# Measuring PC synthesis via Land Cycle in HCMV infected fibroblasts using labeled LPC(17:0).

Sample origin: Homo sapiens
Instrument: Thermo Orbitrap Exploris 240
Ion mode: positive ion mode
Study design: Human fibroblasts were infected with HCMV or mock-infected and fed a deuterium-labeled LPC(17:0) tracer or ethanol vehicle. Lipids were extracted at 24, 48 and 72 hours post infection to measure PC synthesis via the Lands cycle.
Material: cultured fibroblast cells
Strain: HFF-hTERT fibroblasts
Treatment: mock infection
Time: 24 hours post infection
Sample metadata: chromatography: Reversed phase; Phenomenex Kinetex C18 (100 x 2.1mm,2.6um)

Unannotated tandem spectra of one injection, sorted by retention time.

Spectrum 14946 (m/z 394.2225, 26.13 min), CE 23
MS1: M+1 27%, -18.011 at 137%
peaks <- data.frame(moz = c(75.9461, 126.0377, 126.9287, 360.2668),
  height = c(91, 88, 100, 93))

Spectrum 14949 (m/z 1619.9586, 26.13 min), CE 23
peaks <- data.frame(moz = c(267.9370, 448.9100, 459.7011, 1008.1747, 1163.8995, 1538.7128),
  height = c(78, 79, 100, 92, 86, 93))

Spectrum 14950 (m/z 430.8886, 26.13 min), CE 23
peaks <- data.frame(moz = c(132.1427, 142.0786, 215.8002, 360.0290, 361.0266),
  height = c(40, 41, 36, 50, 100))

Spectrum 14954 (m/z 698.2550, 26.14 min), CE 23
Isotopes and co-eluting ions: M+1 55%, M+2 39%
peaks <- data.frame(moz = c(80.9476, 221.0849, 225.0432, 239.0952, 295.1031, 369.1223, 447.6862, 548.0494),
  height = c(24, 45, 30, 45, 100, 51, 24, 25))

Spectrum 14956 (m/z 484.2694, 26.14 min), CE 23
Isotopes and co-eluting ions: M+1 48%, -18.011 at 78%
peaks <- data.frame(moz = c(76.0558, 134.8208, 351.3991, 396.1799, 437.2331, 468.9908, 484.2747),
  height = c(42, 38, 38, 37, 34, 37, 100))

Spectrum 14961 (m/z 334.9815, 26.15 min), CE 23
peaks <- data.frame(moz = c(66.0002, 69.0262, 205.0233, 246.3005, 275.8360, 287.7070, 302.1471),
  height = c(51, 50, 100, 52, 55, 61, 64))

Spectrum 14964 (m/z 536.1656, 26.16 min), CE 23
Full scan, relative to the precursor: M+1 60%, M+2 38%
peaks <- data.frame(moz = c(116.1481, 166.1964, 247.9056, 281.0508, 299.0620, 327.3833, 415.0359, 503.1068),
  height = c(16, 17, 20, 28, 100, 20, 56, 35))

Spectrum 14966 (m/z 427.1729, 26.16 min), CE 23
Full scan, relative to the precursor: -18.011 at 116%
peaks <- data.frame(moz = c(52.0118, 110.9389, 111.0546, 276.1824, 276.2014, 347.2671, 365.1378, 404.0116, 412.1608, 427.1729),
  height = c(14, 11, 14, 14, 13, 15, 13, 13, 14, 100))

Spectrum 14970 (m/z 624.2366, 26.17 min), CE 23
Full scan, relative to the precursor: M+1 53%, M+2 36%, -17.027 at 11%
peaks <- data.frame(moz = c(70.6468, 72.3248, 72.7670, 107.6534, 179.9536, 183.5914, 188.4241, 223.1725, 239.0944, 299.4427),
  height = c(52, 54, 60, 54, 66, 56, 70, 56, 100, 58))

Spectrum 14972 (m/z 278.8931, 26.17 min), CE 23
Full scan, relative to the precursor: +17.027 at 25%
peaks <- data.frame(moz = c(63.0934, 172.0414, 241.8014, 271.1514),
  height = c(100, 97, 89, 97))

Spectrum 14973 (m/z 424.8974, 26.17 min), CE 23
peaks <- data.frame(moz = c(55.9791, 66.9537, 94.8759, 120.9863, 130.0648, 131.0429, 190.9678, 227.1953, 238.1613),
  height = c(80, 100, 78, 95, 73, 90, 82, 84, 88))

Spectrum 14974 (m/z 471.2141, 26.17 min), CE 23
peaks <- data.frame(moz = c(54.0776, 60.0112, 113.9882, 258.0376, 280.1770, 469.0717, 471.2137),
  height = c(16, 13, 15, 14, 15, 13, 100))
